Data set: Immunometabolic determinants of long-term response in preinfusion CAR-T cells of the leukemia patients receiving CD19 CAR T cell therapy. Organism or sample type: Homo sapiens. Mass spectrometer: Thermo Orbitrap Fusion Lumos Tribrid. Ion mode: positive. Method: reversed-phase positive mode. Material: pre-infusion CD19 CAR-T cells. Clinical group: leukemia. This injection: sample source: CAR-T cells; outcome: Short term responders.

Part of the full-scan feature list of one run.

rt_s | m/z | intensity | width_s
600 | 778.5745 | 1.6e5 | 14
600 | 171.1378 | 1.6e5 | 7
600 | 834.5973 | 1.6e5 | 18
600 | 706.3686 | 1.5e5 | 8
601 | 420.3321 | 2.4e5 | 4
602 | 381.3365 | 2.3e5 | 6
602 | 178.2850 | 7.2e5 | 10
602 | 124.0523 | 4.8e5 | 8
602 | 202.0888 | 1.6e5 | 11
603 | 130.1589 | 1.3e6 | 57
603 | 115.1229 | 9.7e5 | 26
603 | 203.2198 | 6.2e5 | 11
603 | 132.1382 | 5.9e5 | 37
603 | 355.2824 | 5.5e5 | 3
603 | 483.4067 | 3.4e5 | 3
603 | 329.1574 | 2.5e5 | 4
603 | 200.2009 | 1.9e5 | 3
603 | 374.3029 | 1.9e5 | 4
603 | 851.2516 | 9.2e5 | 12
603 | 853.2494 | 4.7e5 | 8
604 | 111.0916 | 1.4e6 | 4
604 | 162.0900 | 1.5e5 | 4
604 | 123.0793 | 1.1e6 | 2
604 | 138.1024 | 8.7e5 | 16
604 | 391.2034 | 7.1e5 | 4
604 | 590.4267 | 5.0e5 | 4
604 | 127.0865 | 4.2e5 | 176
604 | 121.0634 | 3.9e5 | 4
604 | 125.0840 | 2.1e5 | 12
604 | 271.1726 | 1.5e5 | 14
605 | 251.0468 | 1.3e6 | 5
605 | 852.2494 | 9.2e5 | 13
605 | 520.5088 | 2.9e5 | 9
605 | 573.3999 | 1.5e5 | 2
606 | 598.9449 | 7.7e5 | 5
606 | 354.3367 | 3.6e5 | 5
606 | 496.4209 | 3.4e5 | 4
606 | 913.7450 | 1.9e5 | 4
607 | 1196.8794 | 4.4e5 | 5
607 | 609.9353 | 4.4e5 | 5
607 | 136.0868 | 1.4e6 | 10
607 | 313.2739 | 5.9e5 | 3
607 | 220.1193 | 2.3e5 | 13
607 | 1058.9159 | 1.8e5 | 7
607 | 146.0713 | 1.7e5 | 31
607 | 257.1509 | 1.7e5 | 11
608 | 512.4678 | 4.3e5 | 9
608 | 486.4523 | 1.5e5 | 10
608 | 192.1244 | 9.0e5 | 8
608 | 217.1196 | 7.2e5 | 5
608 | 203.1039 | 3.1e5 | 13
608 | 153.1022 | 1.6e5 | 54
609 | 1147.3252 | 1.5e5 | 7
609 | 385.3467 | 2.3e5 | 7
609 | 1073.3072 | 2.3e5 | 9
609 | 672.5259 | 2.1e5 | 3
609 | 873.7540 | 1.5e5 | 11
610 | 193.1084 | 2.4e5 | 6
610 | 202.0879 | 1.9e5 | 5
611 | 112.0868 | 1.2e6 | 4
611 | 111.0916 | 1.1e6 | 7
612 | 197.1033 | 2.1e5 | 20
612 | 141.0785 | 1.5e5 | 35
612 | 124.0523 | 4.1e5 | 3
613 | 790.5313 | 5.9e5 | 4
614 | 138.1024 | 1.0e6 | 18
614 | 846.6507 | 3.0e5 | 5
614 | 133.0634 | 1.7e5 | 20
614 | 132.0555 | 1.6e5 | 17
614 | 329.0054 | 1.5e5 | 3
615 | 313.2739 | 8.0e5 | 3
615 | 367.2457 | 6.6e5 | 3
615 | 178.2845 | 5.4e5 | 3
615 | 223.0637 | 5.4e5 | 5
615 | 356.0704 | 5.0e5 | 5
615 | 248.0590 | 4.6e5 | 9
615 | 519.1391 | 3.3e5 | 4
615 | 357.0672 | 3.1e5 | 5
615 | 331.2845 | 2.8e5 | 3
615 | 383.2408 | 2.5e5 | 2
615 | 537.1489 | 1.6e5 | 3
615 | 691.5296 | 3.8e5 | 3
615 | 327.2531 | 1.9e5 | 3
615 | 281.0511 | 1.5e5 | 21
616 | 452.3947 | 8.8e5 | 7
616 | 282.2792 | 7.4e5 | 3
616 | 496.4210 | 6.6e5 | 7
616 | 408.3686 | 5.7e5 | 7
616 | 540.4473 | 5.7e5 | 6
616 | 932.7953 | 3.9e5 | 5
616 | 975.8197 | 2.7e5 | 9
616 | 1255.9258 | 2.5e5 | 3
616 | 896.7380 | 2.1e5 | 8
616 | 916.7649 | 2.0e5 | 3
616 | 391.3419 | 1.6e5 | 7
616 | 413.3240 | 1.6e5 | 6
616 | 745.5579 | 1.5e5 | 22
616 | 941.7759 | 1.5e5 | 8
618 | 200.0931 | 5.0e5 | 3
618 | 215.1039 | 4.0e5 | 2
618 | 135.0791 | 3.5e5 | 4
618 | 209.1032 | 3.3e5 | 4
618 | 191.0927 | 2.5e5 | 4
618 | 364.3423 | 2.2e5 | 7
618 | 268.2286 | 1.6e5 | 4
618 | 641.4345 | 1.5e5 | 6
618 | 124.0523 | 4.7e5 | 6
618 | 395.3632 | 3.8e5 | 3
618 | 212.2009 | 1.7e5 | 3
619 | 627.9659 | 8.6e5 | 6
619 | 178.2830 | 6.4e5 | 3
619 | 170.0923 | 3.9e5 | 4
619 | 376.3188 | 3.9e5 | 3
619 | 173.0821 | 3.1e5 | 19
619 | 672.5263 | 3.1e5 | 3
619 | 319.2997 | 3.0e5 | 3
619 | 147.0666 | 2.4e5 | 5
619 | 352.3395 | 1.8e5 | 2
619 | 159.0664 | 1.8e5 | 4
619 | 150.0663 | 1.5e5 | 4
619 | 638.9566 | 5.6e5 | 6
619 | 1254.9224 | 3.2e5 | 3
619 | 554.4626 | 2.5e5 | 4
620 | 628.5000 | 4.5e5 | 3
620 | 990.6354 | 2.3e5 | 3
620 | 908.7882 | 2.2e5 | 4
620 | 256.2635 | 1.0e6 | 4
620 | 927.8410 | 3.1e5 | 3
620 | 639.9599 | 1.7e5 | 5
620 | 1076.3039 | 1.7e5 | 15
621 | 584.4736 | 4.8e5 | 3
623 | 483.4054 | 4.6e5 | 2
623 | 284.2404 | 4.1e5 | 2
623 | 173.1324 | 6.5e5 | 3
623 | 198.1853 | 5.4e5 | 4
623 | 191.1431 | 5.3e5 | 4
624 | 209.1536 | 1.0e6 | 4
624 | 208.1695 | 5.3e5 | 3
624 | 193.1588 | 1.8e5 | 4
624 | 181.1448 | 1.8e5 | 7
624 | 132.0555 | 1.5e5 | 12
625 | 683.3476 | 6.3e5 | 3
625 | 380.3526 | 2.2e5 | 3
626 | 217.1196 | 1.3e6 | 2
626 | 125.0820 | 2.5e5 | 16
626 | 486.4524 | 2.0e5 | 4
626 | 212.2373 | 1.6e5 | 6
626 | 120.0111 | 1.6e5 | 14
626 | 137.0821 | 1.1e6 | 30
627 | 904.6931 | 5.2e5 | 5
627 | 586.4382 | 2.1e5 | 6
627 | 176.1057 | 2.1e5 | 11
627 | 282.1462 | 1.8e5 | 23
627 | 232.1193 | 1.7e5 | 12
627 | 730.5386 | 1.5e5 | 6
628 | 459.2667 | 2.3e5 | 3
629 | 244.1908 | 1.0e6 | 4
629 | 577.5192 | 1.0e6 | 21
629 | 848.7702 | 9.7e5 | 21
629 | 325.2923 | 9.5e5 | 18
629 | 178.2844 | 8.0e5 | 5
629 | 850.7841 | 6.4e5 | 21
629 | 575.5038 | 6.3e5 | 9
629 | 926.8377 | 6.2e5 | 7
629 | 910.8076 | 5.6e5 | 9
629 | 804.5505 | 5.6e5 | 9
629 | 970.8646 | 5.6e5 | 14
629 | 851.2519 | 5.6e5 | 8
629 | 603.5348 | 5.1e5 | 14
629 | 601.5195 | 5.0e5 | 21
629 | 139.0865 | 4.0e5 | 140
629 | 270.2612 | 3.7e5 | 15
629 | 551.5038 | 3.7e5 | 16
629 | 1073.3076 | 3.5e5 | 7
629 | 903.8196 | 3.3e5 | 22
629 | 1015.8944 | 3.3e5 | 7
629 | 591.4987 | 3.3e5 | 6
629 | 822.7547 | 3.2e5 | 8
629 | 163.1480 | 3.1e5 | 4
629 | 857.7593 | 3.0e5 | 5
629 | 934.8062 | 2.9e5 | 8
629 | 893.7992 | 2.9e5 | 7
629 | 617.5141 | 2.9e5 | 7
629 | 905.6966 | 2.9e5 | 6
629 | 873.7551 | 2.6e5 | 20
629 | 552.5072 | 2.4e5 | 5
629 | 846.7548 | 2.3e5 | 22
629 | 121.1011 | 2.2e5 | 30
629 | 1059.9200 | 2.1e5 | 17
629 | 467.3553 | 2.0e5 | 23
629 | 792.5530 | 1.9e5 | 21
629 | 619.5293 | 1.9e5 | 24
629 | 152.0706 | 1.8e5 | 5
629 | 227.2189 | 1.7e5 | 27
629 | 905.8345 | 1.7e5 | 7
629 | 245.2296 | 1.7e5 | 16
629 | 211.1693 | 1.7e5 | 8
629 | 936.8223 | 1.6e5 | 11
629 | 853.7261 | 1.6e5 | 9
629 | 181.1588 | 1.6e5 | 8
629 | 259.1667 | 1.5e5 | 9
629 | 124.0523 | 4.5e5 | 7
629 | 455.3346 | 2.9e5 | 2
629 | 622.2484 | 2.5e5 | 6
629 | 759.5730 | 2.0e5 | 10
630 | 656.9870 | 6.2e5 | 5
630 | 549.4883 | 1.6e5 | 14
630 | 667.9779 | 5.2e5 | 5
630 | 900.8011 | 5.2e5 | 23
630 | 780.2300 | 3.9e5 | 6
630 | 429.0889 | 3.6e5 | 8
630 | 126.0661 | 3.0e5 | 13
630 | 1312.9649 | 2.4e5 | 3
630 | 228.1244 | 2.2e5 | 11
630 | 270.1461 | 1.9e5 | 10
630 | 162.0900 | 1.7e5 | 8
630 | 272.1617 | 1.5e5 | 7
631 | 161.0821 | 1.4e6 | 6
631 | 123.0792 | 1.1e6 | 9
631 | 179.0928 | 9.6e5 | 6
631 | 175.0978 | 9.5e5 | 4
631 | 190.1088 | 9.2e5 | 11
631 | 148.0870 | 7.3e5 | 6
631 | 176.0931 | 6.9e5 | 11
631 | 200.0931 | 6.2e5 | 4
631 | 134.0711 | 6.1e5 | 6
631 | 125.0709 | 5.7e5 | 82
631 | 188.0931 | 5.5e5 | 11
631 | 189.1136 | 5.2e5 | 6
631 | 167.0926 | 4.9e5 | 10
631 | 165.0770 | 4.6e5 | 6
631 | 229.1197 | 4.1e5 | 6
631 | 166.0974 | 4.0e5 | 9
631 | 120.0556 | 3.9e5 | 6
631 | 181.1085 | 3.8e5 | 10
631 | 152.0819 | 3.8e5 | 6
631 | 135.0791 | 3.3e5 | 7
631 | 209.1032 | 3.1e5 | 10
631 | 214.1086 | 3.1e5 | 9
631 | 241.1197 | 2.9e5 | 14
631 | 173.0821 | 2.9e5 | 4
631 | 187.0979 | 2.8e5 | 9
631 | 168.0767 | 2.6e5 | 9
631 | 108.0555 | 2.4e5 | 9
631 | 201.1134 | 2.4e5 | 4
631 | 191.0928 | 2.4e5 | 9
631 | 206.1036 | 2.4e5 | 10
631 | 164.0930 | 2.3e5 | 14
631 | 245.2489 | 2.3e5 | 14
631 | 227.1040 | 2.2e5 | 11
631 | 124.0916 | 2.1e5 | 9
631 | 125.0840 | 2.1e5 | 10
631 | 124.0921 | 1.9e5 | 3
631 | 153.0771 | 1.9e5 | 5
631 | 149.0952 | 1.9e5 | 10
631 | 142.0611 | 1.7e5 | 20
631 | 111.0790 | 1.6e5 | 16
632 | 779.2314 | 7.9e5 | 7
632 | 115.1228 | 6.1e5 | 33
632 | 178.2835 | 5.3e5 | 2
632 | 892.7952 | 4.5e5 | 25
632 | 123.0804 | 4.5e5 | 10
632 | 637.3059 | 3.8e5 | 3
632 | 1226.8069 | 3.4e5 | 5
632 | 484.4367 | 1.5e5 | 4
633 | 124.0523 | 4.4e5 | 11
633 | 654.3327 | 2.9e5 | 3
634 | 113.0708 | 9.8e5 | 5
634 | 147.0665 | 2.4e5 | 14
634 | 177.0771 | 2.1e5 | 14
635 | 200.0931 | 4.7e5 | 3
636 | 1210.8120 | 2.6e5 | 5
637 | 429.3730 | 1.6e5 | 5
637 | 866.7807 | 1.5e5 | 31
637 | 384.3475 | 3.1e5 | 3
638 | 341.3051 | 7.0e5 | 3
638 | 450.3793 | 5.8e5 | 3
638 | 849.7735 | 5.2e5 | 23
638 | 891.7841 | 3.2e5 | 10
638 | 433.3527 | 2.5e5 | 2
638 | 1149.0722 | 2.2e5 | 9
638 | 906.7732 | 2.0e5 | 9
638 | 212.2373 | 1.8e5 | 6
638 | 858.7636 | 1.7e5 | 14
638 | 695.4434 | 1.7e5 | 5
638 | 1222.3440 | 1.5e5 | 4
638 | 268.2285 | 1.5e5 | 9
638 | 217.1196 | 1.3e6 | 2
638 | 486.4525 | 2.1e5 | 5
638 | 242.1150 | 1.7e5 | 4
639 | 962.7350 | 4.0e5 | 6
639 | 191.1291 | 3.8e5 | 3
639 | 203.1038 | 3.6e5 | 5
639 | 602.5232 | 2.9e5 | 6
639 | 208.1193 | 2.1e5 | 10
639 | 258.1462 | 2.1e5 | 7
639 | 872.7718 | 1.7e5 | 8
640 | 113.0708 | 1.3e6 | 3
640 | 138.1024 | 9.5e5 | 7
642 | 124.0522 | 3.3e5 | 2
643 | 113.0708 | 1.4e6 | 3
643 | 365.3203 | 2.6e5 | 7
643 | 512.4680 | 9.4e5 | 2
643 | 696.9985 | 5.6e5 | 4
643 | 486.4523 | 5.0e5 | 3
643 | 890.7806 | 4.1e5 | 21
643 | 598.4896 | 3.1e5 | 3
643 | 928.4246 | 2.6e5 | 3
643 | 423.3836 | 2.6e5 | 4
643 | 484.4364 | 2.5e5 | 3
643 | 123.0665 | 2.2e5 | 10
643 | 864.7648 | 2.1e5 | 4
643 | 679.4485 | 1.9e5 | 6
643 | 1002.2854 | 1.7e5 | 11
643 | 912.8173 | 1.6e5 | 19
643 | 972.8714 | 1.5e5 | 7
644 | 150.1026 | 6.9e5 | 14
644 | 167.1290 | 5.5e5 | 4
644 | 140.1181 | 5.2e5 | 3
644 | 686.0078 | 4.1e5 | 5
644 | 152.1182 | 3.9e5 | 3
644 | 124.0522 | 3.9e5 | 3
644 | 155.1291 | 3.5e5 | 2
644 | 194.1401 | 3.5e5 | 3
644 | 139.0977 | 3.5e5 | 10
644 | 125.1072 | 3.3e5 | 3
644 | 164.1181 | 2.8e5 | 13
644 | 114.1025 | 2.5e5 | 3
644 | 181.1449 | 2.3e5 | 3
644 | 166.1338 | 2.3e5 | 4
644 | 193.1448 | 2.3e5 | 5
644 | 233.1512 | 2.0e5 | 5
644 | 137.1072 | 2.0e5 | 3
644 | 154.1338 | 1.7e5 | 5
644 | 202.0883 | 1.5e5 | 5
644 | 165.1134 | 1.2e6 | 14
644 | 177.1135 | 7.8e5 | 13
644 | 204.1242 | 7.0e5 | 15
644 | 216.1243 | 4.7e5 | 7
644 | 162.1025 | 4.0e5 | 3
644 | 179.1292 | 4.0e5 | 3
644 | 206.1399 | 3.8e5 | 4
644 | 218.1400 | 3.4e5 | 4
644 | 219.1354 | 2.7e5 | 11
644 | 121.0760 | 2.6e5 | 13
644 | 123.0916 | 2.6e5 | 13
644 | 245.1510 | 2.5e5 | 6
644 | 256.1306 | 2.5e5 | 15
644 | 164.0817 | 2.3e5 | 5
644 | 160.0868 | 2.3e5 | 8
644 | 230.1401 | 2.2e5 | 6
644 | 257.1510 | 2.1e5 | 28
644 | 213.1130 | 2.1e5 | 4
644 | 203.1290 | 2.0e5 | 14
644 | 135.0916 | 1.9e5 | 4
644 | 220.1556 | 1.8e5 | 4
644 | 205.1083 | 1.7e5 | 11
644 | 244.1551 | 1.5e5 | 13
644 | 199.0976 | 1.5e5 | 5
644 | 253.1196 | 1.5e5 | 6
646 | 341.3051 | 3.5e5 | 4
648 | 125.0902 | 1.3e6 | 6
648 | 123.0792 | 1.2e6 | 4
648 | 178.2843 | 6.4e5 | 3
648 | 121.0634 | 2.9e5 | 7
648 | 183.0878 | 2.5e5 | 9
648 | 135.0791 | 1.8e5 | 13
648 | 124.0922 | 1.8e5 | 9
648 | 899.7682 | 1.5e5 | 5
649 | 138.1025 | 7.3e5 | 4
649 | 340.3574 | 1.8e5 | 7
650 | 621.3107 | 8.9e5 | 3
650 | 638.3374 | 2.1e5 | 3
650 | 694.3998 | 2.0e5 | 3
650 | 679.3641 | 1.6e5 | 2
650 | 535.4006 | 1.5e5 | 3
651 | 371.1013 | 1.3e6 | 4
651 | 445.1203 | 6.6e5 | 4
651 | 519.4055 | 5.2e5 | 5
651 | 223.0638 | 3.7e5 | 4
651 | 123.0804 | 3.6e5 | 14
651 | 366.3733 | 1.8e5 | 5
651 | 513.3877 | 1.5e5 | 2
652 | 355.0701 | 1.3e6 | 5
652 | 429.0889 | 4.7e5 | 5
652 | 124.0523 | 4.5e5 | 8
652 | 248.0590 | 3.4e5 | 5
652 | 308.0259 | 2.1e5 | 5
653 | 144.9822 | 1.1e6 | 66
656 | 341.3050 | 7.1e5 | 3
656 | 924.2697 | 1.2e6 | 4
656 | 975.8194 | 9.9e5 | 3
656 | 788.6152 | 8.1e5 | 3
656 | 931.7931 | 7.0e5 | 4
656 | 895.7350 | 6.9e5 | 3
656 | 915.7612 | 6.8e5 | 4
656 | 902.8156 | 6.5e5 | 3
656 | 879.7408 | 6.2e5 | 2
656 | 881.7553 | 6.2e5 | 2
656 | 897.7492 | 5.9e5 | 4
